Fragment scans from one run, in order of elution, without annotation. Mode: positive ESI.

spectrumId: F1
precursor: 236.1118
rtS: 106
Mz: [234.1325, 132.0560, 105.0423, 182.0764, 133.0623, 130.0408, 144.0561, 133.0431, 117.0316, 188.0867, 203.0639, 200.0858, 179.0072, 188.1049, 135.0208, 132.0173, 115.0264, 167.0487, 158.0705, 131.0456, 218.0965, 162.0316]
rel: [100, 93, 67, 44, 42, 35, 31, 28, 25, 20, 19, 17, 15, 15, 15, 14, 13, 13, 13, 12, 12, 11]

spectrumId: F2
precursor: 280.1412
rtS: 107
Mz: [84.9976, 120.0540, 91.0238, 280.1394, 144.0786, 197.1096, 129.0782, 86.0288, 84.0490, 221.0679, 107.0206, 110.0415, 121.0384, 131.0595, 166.0621, 218.0902, 86.0011, 233.1121, 105.0054, 120.0247, 165.0703, 122.0343]
rel: [100, 53, 24, 17, 16, 10, 7, 7, 7, 7, 6, 6, 6, 6, 5, 5, 5, 5, 5, 5, 5, 4]

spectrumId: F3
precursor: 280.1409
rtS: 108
Mz: [84.9977, 91.0238, 120.0541, 280.1426, 144.0783, 221.0629, 197.1086, 86.0006, 136.0561, 166.0638, 129.0533, 86.0286, 132.0550, 233.1152, 133.0765, 84.0512, 130.0386, 149.0005, 200.0511, 105.0414, 110.0428, 87.0133]
rel: [100, 37, 35, 17, 15, 11, 9, 8, 7, 6, 5, 5, 5, 5, 5, 4, 4, 4, 4, 4, 4, 4]

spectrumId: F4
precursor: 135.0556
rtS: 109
Mz: [91.0243, 115.0263, 103.0255, 77.0066, 117.0412, 104.0345, 105.0411, 89.0079, 92.0259, 118.0424, 105.0167, 116.0299, 65.0040, 94.0101, 95.0189, 122.0095]
rel: [100, 44, 34, 19, 18, 18, 12, 12, 11, 8, 7, 7, 7, 7, 6, 5]

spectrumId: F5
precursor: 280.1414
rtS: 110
Mz: [84.9974, 120.0539, 91.0237, 280.1399, 144.0778, 221.0634, 197.1093, 84.9279, 209.0330, 121.0570, 136.0550, 119.0364, 84.0500, 86.0013, 86.0298, 191.0192, 70.0319, 147.0372, 221.0022, 132.0553, 194.1039, 148.0560]
rel: [100, 34, 29, 16, 10, 8, 8, 6, 6, 5, 5, 5, 4, 4, 4, 4, 4, 4, 4, 4, 4, 4]

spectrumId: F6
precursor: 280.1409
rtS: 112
Mz: [84.9975, 91.0237, 120.0543, 280.1408, 144.0785, 221.0640, 134.0370, 103.0245, 197.1089, 86.0006, 86.0295, 173.0068, 121.0585, 130.0387, 117.0416, 191.0205, 84.9286, 136.0533, 84.0505, 120.0196, 166.0382, 147.0362]
rel: [100, 23, 23, 21, 13, 8, 5, 5, 5, 5, 5, 4, 4, 4, 4, 4, 3, 3, 3, 3, 3, 3]

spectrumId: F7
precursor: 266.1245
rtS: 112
Mz: [84.9974, 105.0049, 120.0539, 136.0373, 222.0849, 164.0495, 207.0462, 123.0177, 144.0758, 121.0552, 218.0978, 98.9448, 132.0543, 105.0416, 158.0744, 248.0954, 111.0533, 135.0283, 123.0605, 161.0377, 203.0752, 220.1182]
rel: [100, 44, 43, 36, 22, 12, 11, 10, 9, 8, 8, 7, 7, 6, 6, 6, 6, 6, 6, 5, 5, 5]

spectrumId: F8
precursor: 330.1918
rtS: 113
Mz: [270.1564, 149.0734, 140.0825, 104.0421, 87.0132, 158.0953, 209.1098, 271.1597, 112.0481, 159.0715, 245.1111, 225.0876, 124.0518, 120.0545, 166.1033, 86.0291, 110.0425, 141.0871, 130.0630, 184.1133, 123.0546, 127.0057]
rel: [100, 40, 25, 17, 17, 15, 13, 13, 13, 13, 11, 9, 8, 8, 8, 7, 7, 7, 7, 7, 6, 6]

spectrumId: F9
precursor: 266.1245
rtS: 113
Mz: [84.9975, 120.0542, 105.0045, 136.0381, 207.0468, 105.0402, 222.0846, 123.0168, 144.0782, 122.0353, 164.0469, 158.0727, 121.0518, 132.0558, 248.0992, 72.0479, 103.0266, 220.0698, 223.0871, 230.0885, 163.0255, 116.0456]
rel: [100, 33, 30, 25, 18, 16, 16, 8, 8, 7, 7, 7, 6, 6, 6, 5, 5, 5, 5, 5, 4, 4]

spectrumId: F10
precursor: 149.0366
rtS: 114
Mz: [107.0207, 77.0070, 104.0343, 103.0256, 105.0166, 105.0431, 79.0221, 95.0179, 108.0234, 131.0236, 96.0249, 78.0098, 130.0129]
rel: [100, 37, 35, 33, 25, 23, 16, 11, 11, 9, 8, 6, 5]

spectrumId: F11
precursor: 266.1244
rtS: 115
Mz: [84.9974, 136.0374, 105.0057, 207.0457, 120.0552, 222.0860, 144.0773, 132.0564, 110.0426, 116.0438, 105.0421, 121.0569, 123.0174, 249.1089, 230.0884, 158.0688, 122.0334, 220.0728, 131.0240, 117.0441, 218.0995, 72.0479]
rel: [100, 31, 28, 16, 16, 12, 10, 8, 8, 7, 6, 6, 5, 5, 5, 5, 5, 5, 5, 5, 5, 4]

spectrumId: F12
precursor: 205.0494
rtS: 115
Mz: [118.0387, 146.0366, 187.0193, 95.0556, 159.0705, 132.0555, 117.0420, 130.0372, 91.0241, 144.0557, 143.0482, 115.0276, 188.0523, 177.0433, 105.0045, 105.0422, 147.0374, 145.0141, 142.0415, 93.0384, 170.0378, 205.0464]
rel: [100, 60, 42, 24, 23, 23, 23, 22, 21, 21, 20, 19, 16, 15, 14, 13, 13, 11, 10, 10, 10, 9]

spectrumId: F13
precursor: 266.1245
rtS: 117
Mz: [84.9972, 136.0378, 120.0548, 105.0054, 207.0467, 222.0855, 144.0775, 98.9456, 220.0738, 116.0425, 70.0340, 110.0435, 105.0404, 161.0461, 135.0321, 218.0718, 86.0016, 121.0561, 160.9881, 91.0229, 203.0737, 146.0346]
rel: [100, 33, 29, 29, 16, 15, 11, 10, 9, 7, 7, 6, 5, 5, 5, 5, 5, 5, 5, 5, 5, 5]

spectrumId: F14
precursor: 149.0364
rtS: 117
Mz: [107.0210, 77.0060, 103.0272, 104.0342, 105.0171, 78.0141, 105.0405, 79.0220, 95.0199, 131.0239, 132.0588, 80.0247, 123.9914, 118.0423, 84.0112]
rel: [100, 56, 40, 37, 37, 30, 27, 17, 17, 13, 7, 6, 6, 5, 5]

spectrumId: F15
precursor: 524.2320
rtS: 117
Mz: [143.0939, 182.0621, 171.0925, 136.0514, 239.0861, 290.1008, 354.1212, 145.0367, 286.1262, 215.0863, 165.0324, 193.0814, 336.1096, 127.0240, 72.0475, 216.0830, 144.0965, 298.1077, 173.0349, 110.0418, 183.0627, 271.1393]
rel: [100, 53, 45, 38, 27, 24, 18, 17, 16, 15, 15, 14, 14, 13, 13, 12, 11, 11, 9, 8, 8, 8]

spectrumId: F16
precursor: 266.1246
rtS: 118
Mz: [84.9976, 136.0377, 105.0048, 120.0542, 144.0782, 222.0855, 121.0580, 207.0486, 131.0265, 116.0426, 158.0741, 164.0480, 105.0405, 123.0192, 108.0158, 79.0216, 86.0002, 103.0259, 189.0776, 137.0432, 122.0343, 175.0623]
rel: [100, 30, 23, 22, 20, 14, 12, 10, 7, 6, 6, 6, 6, 5, 5, 5, 5, 5, 5, 4, 4, 4]

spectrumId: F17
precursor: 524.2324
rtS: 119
Mz: [143.0937, 182.0608, 136.0509, 171.0907, 239.0892, 290.1017, 298.1053, 165.0330, 354.1192, 173.0336, 72.0468, 286.1265, 216.0813, 193.0768, 127.0245, 215.0928, 145.0365, 336.1048, 144.0983, 137.0553, 110.0438, 213.1080]
rel: [100, 68, 57, 47, 44, 29, 27, 26, 25, 20, 18, 17, 15, 15, 12, 12, 11, 10, 9, 8, 8, 8]

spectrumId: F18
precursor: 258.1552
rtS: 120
Mz: [84.9972, 242.0530, 104.0790, 239.0669, 170.0397, 199.0785, 144.0787, 124.9742, 258.1547, 211.0697, 243.0551, 198.0354, 184.0528, 86.0010, 171.0425, 87.0117, 170.0715, 196.0553, 124.0137, 120.0186, 97.0359, 86.0639]
rel: [100, 38, 19, 18, 16, 15, 15, 13, 11, 10, 8, 8, 7, 7, 7, 7, 6, 6, 6, 5, 5, 5]

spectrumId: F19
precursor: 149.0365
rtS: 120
Mz: [107.0214, 103.0251, 104.0321, 79.0226, 77.0067, 105.0169, 95.0196, 105.0396, 131.0242, 78.0145, 108.0257, 84.0137, 102.0179, 132.0241, 98.9456, 106.0416]
rel: [100, 44, 43, 34, 32, 25, 20, 13, 11, 7, 5, 5, 4, 3, 3, 3]

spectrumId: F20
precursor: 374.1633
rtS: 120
Mz: [180.0600, 210.0740, 227.1012, 182.0761, 168.0588, 211.0806, 167.0509, 181.0646, 356.1515, 229.0932, 225.0862, 192.0620, 209.0882, 354.1334, 228.1029, 212.0882, 339.1259, 193.0675, 169.0612, 158.0738, 309.1111, 196.0804]
rel: [100, 55, 54, 40, 40, 28, 23, 22, 18, 14, 14, 10, 10, 9, 9, 8, 8, 7, 6, 5, 5, 4]

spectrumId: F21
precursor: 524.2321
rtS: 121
Mz: [143.0949, 182.0616, 171.0907, 136.0511, 290.1022, 286.1275, 298.1066, 239.0881, 173.0361, 354.1196, 165.0328, 271.1413, 127.0249, 336.1110, 129.0762, 72.0489, 145.0351, 193.0779, 272.1100, 343.1501, 215.0853, 296.1079]
rel: [100, 73, 49, 38, 30, 24, 20, 19, 14, 14, 12, 11, 11, 10, 10, 10, 9, 9, 9, 9, 9, 9]

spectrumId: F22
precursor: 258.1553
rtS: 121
Mz: [84.9972, 242.0532, 170.0394, 239.0667, 211.0688, 199.0779, 171.0402, 124.9740, 258.1536, 144.0775, 138.0296, 184.0530, 243.0571, 104.0788, 196.0561, 198.0345, 86.0655, 240.0721, 91.0239, 134.0358, 124.0138, 198.0695]
rel: [100, 47, 17, 16, 15, 14, 13, 12, 11, 9, 9, 9, 9, 7, 7, 7, 6, 6, 6, 5, 5, 5]

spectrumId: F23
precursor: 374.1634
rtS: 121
Mz: [180.0605, 227.1012, 210.0737, 182.0754, 168.0583, 211.0803, 167.0518, 181.0656, 356.1494, 229.0941, 192.0612, 225.0859, 209.0901, 212.0891, 228.1049, 193.0663, 209.0624, 309.1135, 216.0848, 183.0798, 354.1367, 86.0655]
rel: [100, 49, 48, 40, 31, 22, 20, 20, 18, 18, 14, 12, 10, 9, 8, 7, 6, 6, 5, 5, 5, 4]

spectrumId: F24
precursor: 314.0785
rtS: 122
Mz: [255.0619, 297.0747, 256.0623, 269.0768, 156.0447, 197.1090, 228.0837, 86.0665, 298.0780, 139.0608, 216.0879, 110.0407, 138.0314, 84.0126, 136.0365, 116.0422, 159.0677, 168.0567, 157.0536, 173.1092, 199.0874, 187.0702]
rel: [100, 74, 28, 19, 17, 15, 14, 13, 13, 12, 10, 10, 9, 9, 9, 9, 9, 9, 8, 8, 8, 8]

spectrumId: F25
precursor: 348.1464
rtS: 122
Mz: [348.1458, 189.0451, 161.0492, 130.0390, 330.1405, 154.0634, 153.0426, 146.0368, 201.0817, 190.0625, 94.0347, 135.0333, 147.0303, 181.0793, 217.0869, 220.0552, 151.0607, 157.0529, 158.0386, 87.0114, 155.0589, 149.0410]
rel: [100, 56, 54, 24, 20, 17, 17, 16, 15, 14, 14, 13, 13, 13, 12, 12, 11, 11, 11, 10, 10, 10]

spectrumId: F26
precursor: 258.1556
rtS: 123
Mz: [84.9971, 242.0534, 170.0387, 239.0664, 258.1554, 199.0786, 124.9739, 184.0546, 211.0696, 243.0567, 138.0297, 198.0368, 144.0782, 84.0499, 104.0782, 86.0661, 170.0736, 124.0151, 149.0357, 171.0415, 196.0558, 240.0689]
rel: [100, 44, 22, 21, 16, 13, 13, 12, 11, 9, 9, 8, 8, 8, 7, 6, 6, 5, 5, 5, 5, 5]

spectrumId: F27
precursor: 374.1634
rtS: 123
Mz: [180.0602, 227.1012, 210.0734, 182.0756, 168.0594, 211.0804, 181.0650, 167.0517, 356.1522, 192.0622, 229.0935, 212.0871, 209.0873, 225.0845, 228.1041, 183.0800, 169.0614, 198.0717, 193.0667, 194.0737, 354.1319, 339.1212]
rel: [100, 45, 43, 37, 29, 23, 19, 15, 15, 11, 11, 9, 9, 8, 6, 6, 5, 5, 5, 5, 4, 4]

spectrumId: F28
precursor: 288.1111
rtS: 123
Mz: [171.0598, 229.0700, 195.0600, 242.1012, 167.0639, 153.0470, 207.0634, 183.0659, 156.0593, 201.0818, 105.0053, 194.0548, 196.0656, 197.0768, 209.0768, 199.0565, 253.0714, 179.0652, 230.0752, 177.0487, 181.0438, 225.0745]
rel: [100, 95, 78, 56, 51, 35, 30, 26, 26, 23, 22, 20, 20, 19, 19, 19, 18, 16, 15, 15, 15, 14]

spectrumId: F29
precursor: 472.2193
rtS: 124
Mz: [309.1153, 368.1918, 369.1948, 412.1823, 310.1194, 291.1038, 311.1151, 325.1096, 370.1928, 353.1073, 129.0761, 413.1818, 298.1079, 368.1527, 185.0756, 110.0433, 124.9931, 187.0685, 86.0665, 225.0847, 171.0902, 197.1078]
rel: [100, 90, 23, 22, 18, 13, 8, 7, 7, 6, 5, 5, 5, 4, 4, 4, 4, 4, 4, 3, 3, 3]

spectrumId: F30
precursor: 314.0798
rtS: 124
Mz: [255.0624, 297.0754, 86.0662, 110.0428, 197.1094, 256.0668, 216.0822, 156.0413, 138.0295, 149.0368, 120.0180, 185.0857, 195.0952, 228.0809, 95.0580, 298.0765, 267.1593, 142.0613, 255.1005, 150.0356, 229.0645, 251.1234]
rel: [100, 66, 43, 27, 25, 23, 20, 20, 19, 19, 18, 18, 17, 16, 15, 14, 14, 13, 13, 13, 13, 13]

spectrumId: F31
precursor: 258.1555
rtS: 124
Mz: [84.9974, 242.0531, 239.0650, 211.0691, 170.0391, 243.0569, 199.0761, 138.0308, 198.0372, 144.0787, 184.0550, 258.1543, 104.0779, 173.0857, 171.0416, 86.0012, 124.0135, 120.0173, 199.0431, 124.9750, 91.0229, 97.0348]
rel: [100, 70, 31, 22, 21, 17, 13, 12, 11, 10, 7, 6, 6, 6, 6, 6, 6, 5, 5, 5, 5, 4]

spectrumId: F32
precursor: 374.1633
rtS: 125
Mz: [180.0602, 227.1008, 210.0729, 182.0759, 211.0810, 168.0589, 181.0646, 167.0502, 229.0940, 192.0605, 356.1504, 212.0861, 228.1039, 225.0859, 209.0895, 193.0674, 169.0627, 209.0636, 183.0791, 357.1541, 309.1100, 170.0744]
rel: [100, 54, 47, 44, 30, 26, 20, 18, 18, 11, 11, 10, 10, 8, 8, 7, 5, 5, 5, 5, 5, 4]

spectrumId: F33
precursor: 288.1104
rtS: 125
Mz: [171.0592, 229.0693, 195.0610, 167.0649, 242.1022, 153.0468, 253.0717, 177.0478, 201.0810, 207.0625, 209.0756, 197.0758, 181.0461, 225.0777, 194.0512, 179.0654, 105.0048, 199.0573, 156.0578, 183.0645, 196.0668, 191.0652]
rel: [100, 98, 82, 51, 49, 42, 32, 31, 29, 28, 22, 21, 21, 21, 20, 19, 19, 19, 18, 17, 16, 16]

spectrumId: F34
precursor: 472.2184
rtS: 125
Mz: [309.1156, 368.1915, 412.1856, 310.1163, 369.1960, 291.1062, 86.0649, 325.1137, 370.1875, 116.0426, 413.1886, 311.1109, 216.0856, 187.0675, 353.1125, 124.9892, 185.0769, 191.0255, 127.0077, 209.0742, 155.0565, 215.1174]
rel: [100, 71, 20, 16, 13, 11, 7, 7, 6, 6, 6, 5, 5, 5, 5, 5, 5, 4, 4, 3, 3, 3]

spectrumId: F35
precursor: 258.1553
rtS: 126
Mz: [242.0531, 84.9973, 239.0653, 170.0384, 211.0688, 258.1553, 199.0785, 243.0570, 198.0363, 138.0307, 240.0679, 144.0775, 171.0425, 104.0779, 124.9742, 184.0551, 199.0424, 212.0713, 120.0180, 134.0352, 124.0134, 160.0535]
rel: [100, 82, 41, 24, 23, 15, 15, 14, 14, 13, 8, 7, 7, 6, 6, 6, 5, 5, 5, 4, 4, 4]

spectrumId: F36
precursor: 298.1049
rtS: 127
Mz: [147.0316, 189.0456, 238.0683, 135.0300, 86.0650, 197.1081, 148.0347, 237.0704, 136.0494, 214.0703, 84.0131, 161.0472, 153.1158, 254.1023, 137.0535, 168.0580, 239.0701, 89.0086, 87.0130, 219.0572, 91.0239, 180.0617]
rel: [100, 27, 22, 13, 13, 12, 8, 8, 7, 7, 6, 6, 6, 5, 5, 5, 5, 5, 4, 4, 4, 4]

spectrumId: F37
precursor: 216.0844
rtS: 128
Mz: [153.0464, 170.0752, 128.0361, 152.0388, 198.0721, 129.0427, 143.0602, 169.0653, 216.0843, 154.0481, 155.0470, 137.0354, 105.0059, 144.0573, 168.0587, 181.0443, 180.0611, 115.0267, 141.0455, 103.0255, 120.0172, 91.0233]
rel: [100, 64, 51, 47, 42, 22, 20, 19, 18, 17, 17, 17, 16, 15, 14, 13, 12, 11, 11, 10, 8, 8]

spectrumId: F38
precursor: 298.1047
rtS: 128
Mz: [147.0315, 238.0670, 189.0462, 86.0654, 197.1100, 135.0308, 237.0716, 198.0734, 148.0340, 180.0596, 89.0076, 161.0493, 84.0138, 136.0498, 168.0592, 214.0680, 219.0574, 153.1166, 210.0739, 181.0441, 239.0733, 151.0273]
rel: [100, 29, 28, 19, 18, 15, 14, 11, 11, 10, 10, 10, 9, 9, 8, 8, 7, 6, 6, 6, 6, 4]

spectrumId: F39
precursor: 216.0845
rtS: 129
Mz: [153.0470, 170.0749, 128.0366, 152.0387, 198.0723, 129.0434, 155.0473, 216.0848, 105.0053, 154.0491, 144.0567, 169.0660, 168.0593, 180.0615, 181.0452, 143.0565, 137.0349, 115.0278, 141.0465, 110.0320, 156.0563, 130.0461]
rel: [100, 79, 62, 51, 41, 28, 25, 21, 18, 17, 17, 16, 15, 15, 15, 15, 14, 11, 11, 9, 8, 7]

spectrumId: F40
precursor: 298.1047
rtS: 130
Mz: [147.0318, 238.0690, 135.0300, 168.0588, 237.0702, 198.0735, 180.0603, 89.0072, 197.1090, 210.0732, 84.0126, 86.0648, 136.0509, 214.0707, 216.0836, 153.1152, 189.0467, 239.0715, 151.0280, 137.0541, 148.0526, 167.0557]
rel: [100, 94, 86, 57, 57, 50, 49, 46, 44, 39, 37, 35, 34, 34, 34, 33, 27, 26, 25, 24, 21, 21]

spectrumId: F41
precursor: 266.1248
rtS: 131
Mz: [84.9974, 105.0048, 120.0541, 121.0573, 207.0474, 266.1252, 144.0775, 116.0435, 136.0363, 121.0394, 86.0016, 123.0182, 158.0737, 220.0699, 106.0094, 70.0323, 72.0484, 186.0694, 108.0177, 153.0472, 91.0258, 110.0407]
rel: [100, 28, 22, 15, 14, 9, 8, 8, 8, 6, 5, 5, 5, 3, 3, 3, 2, 2, 2, 2, 2, 2]

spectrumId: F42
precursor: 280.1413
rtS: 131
Mz: [236.1598, 84.9972, 110.0432, 237.1603, 280.1408, 91.0235, 221.1479, 144.0780, 209.1473, 120.0543, 165.0795, 218.1483, 99.0517, 127.0855, 150.0681, 221.0625, 95.0308, 122.0444, 84.0489, 197.1091, 218.0910, 238.1763]
rel: [100, 34, 14, 10, 10, 9, 9, 5, 5, 4, 4, 3, 3, 2, 2, 2, 2, 2, 2, 2, 2, 2]

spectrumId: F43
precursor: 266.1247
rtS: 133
Mz: [84.9975, 105.0053, 120.0537, 207.0474, 121.0574, 144.0777, 266.1257, 136.0371, 158.0744, 72.0472, 108.0169, 116.0435, 121.0401, 136.0151, 86.0007, 123.0185, 70.0322, 132.0565, 106.0085, 176.0867, 128.0450, 164.0470]
rel: [100, 24, 22, 10, 10, 8, 8, 6, 5, 5, 4, 4, 4, 4, 4, 3, 3, 3, 3, 2, 2, 2]

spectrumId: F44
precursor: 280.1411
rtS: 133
Mz: [236.1594, 84.9974, 110.0429, 91.0237, 280.1414, 144.0779, 221.0626, 120.0542, 221.1492, 237.1586, 197.1107, 127.0861, 86.0010, 165.0815, 209.1487, 95.0308, 136.0490, 238.0731, 84.0497, 238.1776, 129.0519, 129.0769]
rel: [100, 98, 19, 19, 16, 12, 8, 7, 7, 7, 6, 5, 5, 5, 4, 4, 4, 3, 3, 3, 3, 3]

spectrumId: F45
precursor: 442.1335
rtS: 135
Mz: [135.0303, 89.0076, 169.1115, 129.0770, 183.1294, 125.0338, 70.0322, 197.1085, 136.0344, 86.0659, 110.0420, 211.1271, 344.1692, 116.0433, 107.0217, 216.0779, 213.1055, 185.0792, 90.0119, 364.2115, 84.0504, 181.0791]
rel: [100, 38, 11, 10, 9, 9, 9, 8, 8, 8, 7, 7, 6, 6, 6, 6, 5, 5, 4, 4, 4, 4]

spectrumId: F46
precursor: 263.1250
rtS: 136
Mz: [120.0543, 84.9975, 116.0436, 105.0054, 103.0259, 121.0570, 130.0394, 70.0316, 207.0474, 144.0781, 98.0307, 158.0734, 123.0179, 93.0398, 94.0106, 243.0963, 91.0242, 122.0337, 104.0290, 216.0941, 117.0462, 169.0544]
rel: [100, 60, 28, 19, 13, 8, 7, 7, 6, 6, 5, 4, 4, 3, 2, 2, 2, 2, 2, 2, 2, 2]

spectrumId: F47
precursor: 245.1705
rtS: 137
Mz: [86.0651, 84.9977, 213.0600, 243.0731, 243.0941, 171.0687, 122.0341, 120.0547, 159.0692, 118.0384, 106.0383, 158.0531, 91.0236, 172.0748, 243.1337, 147.0304, 117.0419, 84.0132, 84.0502, 157.0573, 158.0761, 200.0656]
rel: [100, 42, 33, 23, 17, 17, 13, 12, 11, 10, 10, 10, 9, 9, 9, 9, 9, 9, 9, 9, 8, 8]

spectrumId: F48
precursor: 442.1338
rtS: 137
Mz: [135.0303, 89.0083, 197.1097, 70.0320, 183.1283, 136.0353, 116.0427, 110.0429, 169.1118, 211.1252, 212.0861, 129.0780, 125.0334, 341.1440, 344.1722, 213.1049, 169.0755, 309.1124, 185.0750, 86.0667, 216.0829, 339.1037]
rel: [100, 33, 10, 10, 9, 9, 8, 7, 7, 7, 7, 7, 7, 6, 6, 5, 5, 4, 4, 4, 4, 4]

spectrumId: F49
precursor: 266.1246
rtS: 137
Mz: [84.9973, 105.0051, 207.0471, 121.0573, 120.0540, 144.0780, 266.1243, 86.0015, 123.0176, 136.0361, 108.0159, 77.0058, 116.0441, 106.0076, 136.0148, 121.0388, 79.0220, 104.0281, 84.0490, 117.0463, 153.0793, 176.0854]
rel: [100, 27, 10, 10, 10, 8, 7, 5, 5, 3, 3, 3, 3, 2, 2, 2, 2, 2, 2, 2, 1, 1]

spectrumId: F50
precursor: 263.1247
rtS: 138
Mz: [120.0542, 84.9973, 116.0435, 103.0256, 105.0056, 121.0581, 70.0317, 207.0478, 130.0404, 98.0308, 144.0771, 94.0105, 216.0959, 93.0398, 117.0466, 91.0247, 110.0436, 86.0648, 123.0173, 95.0190, 79.0226, 121.0388]
rel: [100, 44, 26, 12, 12, 9, 7, 4, 4, 3, 3, 3, 2, 2, 2, 2, 2, 2, 2, 2, 2, 2]

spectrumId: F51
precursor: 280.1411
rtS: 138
Mz: [84.9974, 91.0239, 280.1401, 144.0778, 221.0636, 238.0706, 221.1473, 197.1095, 236.1597, 120.0539, 86.0000, 84.0497, 129.0774, 110.0438, 129.0520, 134.0722, 234.0701, 162.0696, 86.0641, 83.0296, 180.0808, 136.0389]
rel: [100, 30, 21, 14, 10, 9, 6, 5, 4, 4, 4, 4, 3, 3, 3, 3, 2, 2, 2, 2, 2, 2]

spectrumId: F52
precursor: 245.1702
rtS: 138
Mz: [86.0654, 84.9973, 226.1180, 243.1331, 243.0976, 213.0603, 171.0704, 185.0885, 243.0713, 84.0124, 157.0540, 201.0445, 228.1065, 130.0412, 129.0449, 159.0689, 84.0517, 172.0782, 69.0367, 227.1028, 91.0238, 199.1031]
rel: [100, 23, 16, 14, 13, 11, 11, 10, 10, 9, 9, 8, 8, 7, 7, 7, 7, 7, 7, 7, 7, 7]

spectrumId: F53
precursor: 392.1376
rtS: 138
Mz: [112.0230, 258.0830, 129.0757, 131.0246, 110.0440, 120.0550, 334.1072, 136.0493, 390.1658, 70.0319, 278.0977, 84.0498, 116.0437, 259.0920, 260.0882, 86.0661, 245.1006, 146.0358, 185.0793, 201.0849, 84.0151, 130.0297]
rel: [100, 47, 15, 14, 13, 11, 11, 10, 10, 10, 9, 9, 8, 8, 7, 7, 7, 7, 7, 7, 7, 6]

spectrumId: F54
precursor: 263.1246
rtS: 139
Mz: [120.0542, 116.0437, 103.0257, 121.0571, 84.9973, 70.0316, 105.0058, 110.0431, 117.0460, 86.0650, 93.0406, 91.0238, 77.0062, 104.0287, 130.0389, 216.0972, 98.0303, 263.1220]
rel: [100, 25, 13, 10, 10, 8, 2, 2, 2, 2, 2, 1, 1, 1, 1, 1, 1, 1]

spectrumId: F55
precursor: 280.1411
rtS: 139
Mz: [84.9974, 91.0243, 280.1411, 144.0784, 221.0641, 221.1472, 120.0541, 86.0012, 197.1081, 180.0804, 136.0511, 238.0709, 110.0418, 236.1600, 129.0506, 134.0718, 162.0693, 233.1848, 130.0411, 147.0410, 84.0493, 145.0802]
rel: [100, 24, 24, 15, 9, 8, 6, 5, 5, 4, 3, 3, 3, 3, 3, 3, 3, 3, 2, 2, 2, 2]

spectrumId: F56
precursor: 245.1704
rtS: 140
Mz: [86.0658, 243.1337, 226.1165, 84.9971, 227.1011, 185.0875, 228.1071, 135.0209, 94.0349, 243.0720, 122.0332, 159.0708, 84.0505, 157.0515, 201.0460, 118.0382, 84.0134, 171.0718, 123.0423, 91.0240, 213.0584, 120.0544]
rel: [100, 22, 18, 17, 15, 13, 11, 11, 11, 10, 10, 10, 10, 9, 8, 8, 8, 7, 7, 7, 7, 7]

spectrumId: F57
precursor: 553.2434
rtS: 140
Mz: [159.0697, 129.0763, 110.0437, 84.0493, 86.0655, 116.0429, 130.0394, 281.1221, 297.1206, 263.1238, 438.2287, 160.0733, 551.2324, 226.1032, 72.0482, 299.1357, 197.1086, 283.1314, 183.1287, 440.2442, 328.0861, 136.0511]
rel: [100, 56, 44, 30, 28, 24, 23, 23, 23, 18, 18, 16, 14, 13, 11, 11, 10, 10, 10, 9, 9, 9]

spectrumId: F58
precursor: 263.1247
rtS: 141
Mz: [120.0539, 116.0435, 103.0256, 121.0574, 70.0321, 93.0396, 117.0457, 216.0953, 84.9974, 91.0245, 104.0278, 130.0403, 110.0430, 86.0653, 118.0377, 94.0101, 263.1245]
rel: [100, 25, 13, 9, 8, 3, 2, 2, 2, 2, 1, 1, 1, 1, 1, 1, 1]

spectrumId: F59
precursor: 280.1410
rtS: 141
Mz: [84.9974, 91.0239, 280.1411, 144.0788, 221.1478, 221.0628, 120.0541, 180.0802, 134.0716, 197.1088, 86.0011, 84.0496, 110.0434, 162.0690, 233.1851, 92.0280, 129.0765, 95.0306, 129.0510, 130.0390, 87.0134, 106.0367]
rel: [100, 24, 23, 14, 11, 9, 6, 5, 5, 4, 4, 3, 3, 3, 3, 3, 2, 2, 2, 2, 2, 2]

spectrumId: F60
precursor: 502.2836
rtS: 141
Mz: [161.1060, 243.0822, 144.0780, 502.2832, 102.0256, 129.0769, 260.1831, 116.0437, 213.1064, 114.0272, 84.0491, 297.1187, 201.1058, 310.1638, 169.1121, 120.0543, 143.0936, 255.1067, 169.0736, 171.0902, 183.0927, 86.0655]
rel: [100, 84, 83, 81, 77, 69, 63, 49, 40, 39, 35, 29, 28, 24, 22, 22, 21, 20, 20, 19, 18, 18]

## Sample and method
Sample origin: Agaricus semotus
Instrument: impact HD
Study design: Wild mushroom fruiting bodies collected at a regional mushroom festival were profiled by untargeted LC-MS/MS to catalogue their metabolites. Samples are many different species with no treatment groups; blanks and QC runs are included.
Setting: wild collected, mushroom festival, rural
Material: mushroom fruiting body tissue
Extract: methanol
Study: Mount Pisgah Mushrooms 2019 Samples
Accession: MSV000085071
